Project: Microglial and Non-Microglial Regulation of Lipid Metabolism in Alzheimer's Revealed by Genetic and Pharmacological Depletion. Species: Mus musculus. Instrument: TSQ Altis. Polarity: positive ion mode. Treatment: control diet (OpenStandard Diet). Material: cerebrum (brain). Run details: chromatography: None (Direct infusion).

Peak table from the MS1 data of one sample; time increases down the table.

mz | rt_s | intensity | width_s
927.6 | 7 | 2.8e5 | 35
974.4 | 7 | 2.6e5 | 10
886.1 | 9 | 2.4e5 | 7
953.2 | 10 | 3.1e5 | 31
905.1 | 11 | 3.1e5 | 9
942.0 | 11 | 2.8e5 | 21
552.9 | 11 | 2.7e5 | 8
614.4 | 12 | 2.9e5 | 29
917.3 | 12 | 2.3e5 | 5
911.2 | 13 | 3.1e5 | 16
656.5 | 13 | 3.0e5 | 43
949.3 | 13 | 2.4e5 | 13
646.0 | 14 | 2.9e5 | 11
979.7 | 14 | 2.8e5 | 24
881.2 | 14 | 2.7e5 | 8
928.3 | 14 | 2.4e5 | 22
649.7 | 15 | 3.0e5 | 8
641.2 | 15 | 3.0e5 | 18
902.2 | 15 | 2.7e5 | 11
913.0 | 16 | 3.1e5 | 13
969.3 | 16 | 3.1e5 | 8
994.5 | 16 | 2.7e5 | 49
581.3 | 16 | 2.6e5 | 51
921.9 | 16 | 2.5e5 | 8
948.1 | 16 | 2.3e5 | 7
688.7 | 17 | 3.1e5 | 18
666.4 | 17 | 2.5e5 | 295
983.6 | 17 | 2.2e5 | 10
993.4 | 17 | 2.1e5 | 7
511.9 | 17 | 1.8e5 | 5
643.8 | 17 | 1.5e5 | 8
950.1 | 18 | 2.8e5 | 15
974.6 | 18 | 2.7e5 | 13
962.0 | 18 | 2.5e5 | 15
862.0 | 18 | 2.4e5 | 11
999.5 | 18 | 1.6e5 | 6
640.5 | 19 | 2.7e5 | 300
924.6 | 20 | 3.0e5 | 17
658.2 | 20 | 3.0e5 | 8
997.4 | 20 | 2.6e5 | 35
955.0 | 20 | 2.5e5 | 21
858.3 | 20 | 2.5e5 | 12
591.1 | 20 | 2.5e5 | 18
628.2 | 20 | 2.5e5 | 13
994.2 | 20 | 2.5e5 | 15
926.1 | 21 | 2.8e5 | 14
963.9 | 21 | 2.7e5 | 19
999.3 | 22 | 3.0e5 | 15
918.3 | 22 | 2.5e5 | 21
865.1 | 22 | 2.4e5 | 5
541.7 | 22 | 2.2e5 | 7
965.3 | 23 | 3.0e5 | 19
888.0 | 23 | 2.8e5 | 23
875.1 | 23 | 2.7e5 | 21
975.3 | 23 | 2.5e5 | 23
984.5 | 24 | 2.5e5 | 23
952.7 | 24 | 2.4e5 | 18
578.3 | 24 | 2.4e5 | 39
991.2 | 24 | 2.2e5 | 4
920.1 | 25 | 2.6e5 | 307
513.0 | 25 | 2.3e5 | 13
608.4 | 25 | 2.0e5 | 33
534.6 | 25 | 2.0e5 | 7
950.6 | 26 | 2.9e5 | 28
909.2 | 26 | 2.2e5 | 10
936.2 | 26 | 1.9e5 | 11
637.1 | 27 | 3.1e5 | 9
902.2 | 27 | 3.0e5 | 6
886.8 | 27 | 2.8e5 | 13
954.5 | 27 | 2.6e5 | 32
581.9 | 27 | 2.3e5 | 15
510.6 | 27 | 2.3e5 | 9
995.1 | 28 | 3.2e5 | 20
590.3 | 28 | 3.1e5 | 18
923.3 | 28 | 2.8e5 | 304
867.1 | 28 | 2.4e5 | 11
934.2 | 29 | 2.7e5 | 19
928.0 | 29 | 2.2e5 | 9
827.8 | 30 | 3.1e5 | 7
618.5 | 30 | 3.1e5 | 35
922.0 | 30 | 3.0e5 | 23
967.5 | 30 | 2.8e5 | 26
888.8 | 30 | 2.5e5 | 16
522.4 | 30 | 2.5e5 | 17
947.8 | 30 | 2.3e5 | 7
619.5 | 31 | 2.5e5 | 14
637.6 | 31 | 2.3e5 | 11
564.4 | 31 | 2.2e5 | 38
570.4 | 32 | 3.1e5 | 31
621.7 | 32 | 2.9e5 | 11
988.9 | 32 | 2.9e5 | 12
974.7 | 32 | 2.9e5 | 304
609.4 | 32 | 2.6e5 | 26
588.6 | 32 | 2.4e5 | 12
513.4 | 32 | 2.2e5 | 24
576.8 | 32 | 2.1e5 | 20
931.5 | 33 | 2.8e5 | 26
598.4 | 33 | 2.8e5 | 21
927.3 | 34 | 2.9e5 | 20
560.8 | 34 | 2.8e5 | 10
616.0 | 34 | 2.5e5 | 12
568.6 | 34 | 1.8e5 | 6
533.0 | 35 | 2.7e5 | 12
577.6 | 35 | 2.6e5 | 9
973.5 | 35 | 2.6e5 | 11
578.5 | 35 | 2.1e5 | 6
958.2 | 35 | 1.8e5 | 6
986.3 | 36 | 3.0e5 | 8
978.1 | 36 | 2.8e5 | 18
569.0 | 36 | 2.8e5 | 9
937.2 | 36 | 2.7e5 | 10
954.1 | 36 | 2.4e5 | 13
665.6 | 36 | 2.3e5 | 293
596.8 | 36 | 2.2e5 | 5
960.4 | 36 | 2.1e5 | 12
924.9 | 37 | 2.7e5 | 28
620.6 | 37 | 2.3e5 | 11
619.9 | 37 | 1.8e5 | 16
929.5 | 38 | 3.1e5 | 37
505.1 | 38 | 3.1e5 | 28
937.7 | 38 | 2.9e5 | 277
983.5 | 38 | 2.8e5 | 285
996.3 | 38 | 2.4e5 | 6
932.0 | 38 | 2.4e5 | 15
969.9 | 39 | 3.1e5 | 11
666.8 | 39 | 2.9e5 | 267
987.9 | 39 | 2.6e5 | 272
942.3 | 39 | 2.3e5 | 11
973.9 | 40 | 2.8e5 | 10
906.2 | 40 | 2.7e5 | 12
932.6 | 40 | 2.7e5 | 20
892.0 | 40 | 2.6e5 | 21
910.3 | 40 | 2.6e5 | 34
582.8 | 40 | 2.4e5 | 9
991.1 | 40 | 2.4e5 | 268
981.9 | 40 | 2.3e5 | 10
607.4 | 40 | 2.2e5 | 280
876.0 | 40 | 1.9e5 | 7
952.1 | 41 | 3.1e5 | 36
949.1 | 41 | 2.9e5 | 24
924.3 | 41 | 2.6e5 | 28
513.1 | 41 | 2.6e5 | 25
964.4 | 41 | 2.6e5 | 13
608.2 | 41 | 2.3e5 | 273
642.3 | 41 | 2.2e5 | 25
960.0 | 42 | 2.7e5 | 269
586.1 | 42 | 2.4e5 | 39
636.3 | 42 | 1.9e5 | 24
657.1 | 43 | 2.7e5 | 5
858.9 | 43 | 2.4e5 | 5
984.3 | 44 | 2.7e5 | 18
586.5 | 44 | 2.5e5 | 16
638.4 | 44 | 2.2e5 | 37
592.6 | 44 | 2.2e5 | 33
512.2 | 44 | 1.8e5 | 25
964.0 | 45 | 3.0e5 | 259
958.2 | 45 | 2.9e5 | 16
521.4 | 45 | 2.9e5 | 11
956.9 | 45 | 2.7e5 | 283
977.5 | 45 | 2.6e5 | 283
992.2 | 45 | 2.5e5 | 268
650.4 | 45 | 2.4e5 | 288
601.8 | 45 | 2.4e5 | 11
963.1 | 45 | 2.1e5 | 8
627.8 | 45 | 2.0e5 | 21
982.4 | 46 | 2.4e5 | 31
589.8 | 47 | 2.8e5 | 8
939.8 | 47 | 2.7e5 | 260
987.2 | 47 | 2.6e5 | 304
925.4 | 47 | 2.5e5 | 14
941.2 | 47 | 2.4e5 | 11
935.1 | 47 | 2.2e5 | 6
593.6 | 47 | 2.1e5 | 10
635.8 | 47 | 1.9e5 | 23
879.9 | 48 | 2.7e5 | 8
904.0 | 48 | 2.7e5 | 265
665.1 | 48 | 2.5e5 | 12
575.8 | 48 | 2.5e5 | 21
531.9 | 48 | 2.4e5 | 5
513.5 | 48 | 2.3e5 | 8
554.6 | 48 | 2.1e5 | 5
981.4 | 49 | 2.9e5 | 283
585.4 | 49 | 2.8e5 | 17
918.2 | 49 | 2.4e5 | 7
947.9 | 50 | 3.2e5 | 10
604.2 | 50 | 3.0e5 | 26
625.9 | 50 | 2.7e5 | 8
864.2 | 50 | 2.7e5 | 253
974.3 | 50 | 2.6e5 | 272
656.0 | 50 | 2.1e5 | 8
582.2 | 50 | 2.1e5 | 21
640.0 | 50 | 1.8e5 | 8
859.1 | 51 | 3.1e5 | 10
857.3 | 51 | 3.0e5 | 9
967.0 | 51 | 3.0e5 | 15
668.5 | 51 | 2.9e5 | 270
875.5 | 51 | 2.9e5 | 298
677.7 | 51 | 2.7e5 | 9
717.3 | 51 | 2.7e5 | 8
908.0 | 51 | 2.6e5 | 272
637.5 | 51 | 2.4e5 | 264
937.2 | 51 | 2.3e5 | 9
932.9 | 51 | 2.2e5 | 8
966.1 | 51 | 2.0e5 | 9
523.7 | 51 | 2.0e5 | 5
902.6 | 52 | 3.0e5 | 24
907.2 | 52 | 2.7e5 | 11
917.4 | 52 | 2.4e5 | 17
534.5 | 52 | 2.3e5 | 9
660.7 | 52 | 2.2e5 | 8
659.7 | 53 | 3.1e5 | 273
874.8 | 53 | 3.0e5 | 279
972.9 | 53 | 2.6e5 | 35
998.9 | 53 | 2.5e5 | 15
984.3 | 53 | 2.5e5 | 259
514.3 | 53 | 2.2e5 | 33
676.9 | 54 | 3.1e5 | 256
904.8 | 54 | 2.8e5 | 266
579.9 | 54 | 2.6e5 | 9
976.2 | 54 | 2.5e5 | 292
886.0 | 54 | 2.4e5 | 6
612.9 | 54 | 2.0e5 | 251
728.7 | 55 | 2.9e5 | 251
985.9 | 55 | 2.8e5 | 308
648.5 | 55 | 2.7e5 | 285
963.5 | 55 | 2.6e5 | 290
609.2 | 55 | 2.5e5 | 268
934.1 | 55 | 2.3e5 | 256
973.4 | 56 | 2.7e5 | 293
973.7 | 57 | 2.8e5 | 17
590.3 | 57 | 2.7e5 | 7
577.1 | 57 | 2.2e5 | 5
663.8 | 57 | 1.8e5 | 255
925.6 | 58 | 2.9e5 | 259
933.6 | 58 | 2.8e5 | 270
975.7 | 58 | 2.4e5 | 266
936.2 | 58 | 2.2e5 | 247
523.3 | 58 | 1.8e5 | 7
968.5 | 59 | 3.0e5 | 255
961.3 | 59 | 2.5e5 | 263
906.2 | 59 | 2.5e5 | 250
606.2 | 59 | 2.5e5 | 247
978.0 | 59 | 2.2e5 | 253
597.5 | 59 | 2.1e5 | 10
893.9 | 59 | 2.0e5 | 248
664.5 | 59 | 2.0e5 | 249
931.7 | 60 | 3.1e5 | 249
616.9 | 60 | 2.8e5 | 251
995.0 | 60 | 2.6e5 | 264
685.7 | 60 | 2.6e5 | 252
919.0 | 60 | 2.4e5 | 249
656.4 | 60 | 2.4e5 | 273
945.0 | 301 | 2.9e5 | 253
986.3 | 301 | 2.6e5 | 260
600.7 | 301 | 2.2e5 | 250
996.6 | 302 | 2.6e5 | 261
940.2 | 302 | 2.1e5 | 249
614.8 | 302 | 1.7e5 | 253
928.1 | 303 | 2.7e5 | 253
925.2 | 303 | 2.5e5 | 247
665.0 | 303 | 2.0e5 | 7
954.4 | 304 | 3.0e5 | 250
645.2 | 304 | 3.0e5 | 253
910.9 | 304 | 2.9e5 | 254
967.8 | 304 | 2.7e5 | 268
627.4 | 304 | 2.6e5 | 267
649.0 | 304 | 2.2e5 | 254
936.7 | 305 | 3.1e5 | 269
944.8 | 305 | 3.0e5 | 10
957.2 | 305 | 3.0e5 | 248
919.5 | 305 | 2.7e5 | 53
994.5 | 305 | 2.7e5 | 13
639.0 | 305 | 2.7e5 | 267
881.2 | 305 | 2.5e5 | 249
979.1 | 305 | 2.4e5 | 256
635.0 | 305 | 2.0e5 | 268
664.2 | 305 | 1.7e5 | 6
922.4 | 305 | 2.8e5 | 272
984.7 | 305 | 2.5e5 | 267
981.8 | 305 | 2.4e5 | 258
993.3 | 305 | 2.3e5 | 273
951.9 | 306 | 3.0e5 | 19
951.1 | 306 | 2.5e5 | 5
879.1 | 306 | 2.3e5 | 7
975.3 | 306 | 2.2e5 | 262
671.8 | 306 | 2.0e5 | 250
650.0 | 306 | 1.9e5 | 14
948.6 | 307 | 3.1e5 | 262
931.4 | 307 | 2.8e5 | 285
962.0 | 307 | 2.7e5 | 255
882.1 | 307 | 2.5e5 | 12
658.0 | 307 | 1.5e5 | 13
940.6 | 308 | 3.0e5 | 287
677.7 | 308 | 2.7e5 | 12
946.2 | 308 | 2.5e5 | 13
714.7 | 308 | 2.2e5 | 11
662.5 | 309 | 2.8e5 | 277
926.6 | 309 | 2.8e5 | 306
987.7 | 309 | 2.3e5 | 12
929.6 | 309 | 2.2e5 | 7
960.7 | 309 | 2.9e5 | 290
611.6 | 309 | 1.6e5 | 7
727.9 | 310 | 2.8e5 | 9
944.0 | 310 | 2.7e5 | 282
903.1 | 310 | 2.5e5 | 10
929.2 | 310 | 2.4e5 | 11
937.3 | 310 | 2.2e5 | 10
625.9 | 310 | 2.0e5 | 253
879.6 | 311 | 2.9e5 | 261
997.0 | 311 | 2.6e5 | 13
995.4 | 311 | 2.2e5 | 6
935.8 | 312 | 2.8e5 | 294
989.6 | 312 | 2.5e5 | 15
667.1 | 312 | 2.5e5 | 263
960.2 | 312 | 2.1e5 | 4
608.8 | 312 | 1.7e5 | 9
905.0 | 313 | 2.6e5 | 14
858.0 | 313 | 2.5e5 | 7
894.0 | 313 | 2.0e5 | 5
953.2 | 313 | 1.9e5 | 14
655.0 | 313 | 2.8e5 | 8
933.3 | 313 | 2.8e5 | 16
951.3 | 313 | 2.7e5 | 13
887.2 | 313 | 2.7e5 | 12
963.3 | 313 | 2.4e5 | 10
612.5 | 313 | 2.2e5 | 22
970.8 | 314 | 2.8e5 | 265
988.9 | 314 | 2.8e5 | 26
990.7 | 314 | 2.6e5 | 273
962.3 | 314 | 2.4e5 | 17
643.7 | 314 | 2.1e5 | 14
964.5 | 315 | 2.6e5 | 22
940.8 | 315 | 2.4e5 | 8
949.0 | 315 | 2.4e5 | 14
662.9 | 315 | 2.0e5 | 8
714.4 | 316 | 2.9e5 | 14
867.8 | 316 | 2.8e5 | 6
975.6 | 316 | 2.5e5 | 30
926.7 | 316 | 2.4e5 | 8
892.9 | 317 | 3.0e5 | 271
924.3 | 317 | 2.8e5 | 24
878.9 | 317 | 2.8e5 | 6
980.2 | 317 | 2.7e5 | 11
966.7 | 317 | 2.7e5 | 17
663.3 | 317 | 2.4e5 | 258
985.8 | 317 | 2.1e5 | 4
881.0 | 317 | 2.9e5 | 6
976.6 | 317 | 2.9e5 | 265
982.9 | 317 | 2.7e5 | 15
954.2 | 317 | 2.6e5 | 23
922.1 | 317 | 2.4e5 | 3
713.9 | 317 | 2.4e5 | 8
613.0 | 317 | 2.1e5 | 16
619.1 | 318 | 3.0e5 | 23
999.0 | 318 | 2.7e5 | 22
978.9 | 318 | 2.7e5 | 4
671.3 | 318 | 2.4e5 | 40
668.0 | 319 | 2.5e5 | 9
987.4 | 319 | 2.4e5 | 13
978.1 | 319 | 2.4e5 | 10
981.9 | 319 | 2.3e5 | 10
664.5 | 319 | 2.1e5 | 15
663.6 | 319 | 2.0e5 | 9
985.0 | 319 | 1.9e5 | 10
649.8 | 319 | 1.7e5 | 6
927.9 | 320 | 2.5e5 | 7
959.8 | 320 | 2.5e5 | 10
956.1 | 320 | 2.0e5 | 5
869.0 | 320 | 2.0e5 | 4
644.8 | 320 | 1.5e5 | 5
668.9 | 321 | 2.9e5 | 13
936.5 | 321 | 2.8e5 | 21
657.4 | 321 | 2.6e5 | 280
968.4 | 321 | 2.5e5 | 10
634.3 | 321 | 2.4e5 | 6
606.5 | 321 | 2.4e5 | 282
637.1 | 321 | 2.3e5 | 22
650.6 | 321 | 2.1e5 | 32
677.1 | 321 | 3.1e5 | 9
941.3 | 321 | 2.9e5 | 12
950.2 | 321 | 2.9e5 | 21
993.6 | 321 | 2.7e5 | 26
931.7 | 321 | 2.6e5 | 5
989.6 | 321 | 2.1e5 | 4
650.2 | 321 | 1.8e5 | 15
943.8 | 322 | 3.2e5 | 5
950.7 | 322 | 2.8e5 | 17
979.4 | 322 | 2.7e5 | 36
991.0 | 322 | 2.5e5 | 12
983.7 | 322 | 2.5e5 | 266
927.3 | 322 | 2.3e5 | 15
655.9 | 322 | 2.3e5 | 22
664.7 | 322 | 2.0e5 | 15
955.2 | 322 | 1.9e5 | 10
618.1 | 322 | 1.6e5 | 5
922.8 | 323 | 2.8e5 | 281
992.0 | 323 | 2.7e5 | 7
971.8 | 323 | 2.6e5 | 18
984.5 | 323 | 2.6e5 | 61
670.7 | 323 | 2.6e5 | 11
